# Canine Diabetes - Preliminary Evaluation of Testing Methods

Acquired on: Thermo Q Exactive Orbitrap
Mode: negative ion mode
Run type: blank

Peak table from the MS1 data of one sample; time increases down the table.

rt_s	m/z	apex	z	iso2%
881	143.0459	2.1e4	-	-
881	157.0616	2.0e4	-	-
881	128.9594	1.9e4	-	-
881	115.0303	2.5e4	-	-
882	128.0354	2.1e4	-	-
882	874.4898	4.1e4	-	-
882	115.0401	2.9e4	-	-
883	95.0248	1.3e5	-	-
883	898.4912	1.2e5	1	-
883	84.0198	2.6e4	-	-
883	125.0550	2.2e4	-	-
883	839.6003	2.0e4	-	-
883	805.5777	6.4e4	-	-
883	135.9026	2.6e4	-	-
883	116.7954	2.0e4	-	-
883	174.0784	2.8e4	-	-
883	158.0723	2.1e4	-	-
883	299.2589	7.2e4	1	-
883	117.0287	2.4e4	-	-
883	138.0309	2.2e4	-	-
884	264.8590	3.0e4	-	-
884	817.5359	2.5e4	-	-
884	117.0606	2.1e4	-	-
884	162.0783	2.0e4	-	-
884	257.9188	2.2e4	-	-
884	81.0453	2.1e4	-	-
884	857.6031	2.6e4	-	-
884	180.9234	2.0e4	-	-
885	116.8959	1.1e5	-	-
885	694.4537	2.5e4	-	-
885	116.9622	1.1e5	-	-
885	164.0579	2.8e4	-	-
885	111.0393	2.1e4	-	-
885	894.5478	6.6e4	-	-
885	920.5632	3.4e4	-	-
885	171.9318	2.1e4	-	-
885	129.0307	2.1e4	-	-
885	846.5612	1.9e4	-	-
886	126.0671	2.2e4	-	-
886	204.0889	2.0e4	-	-
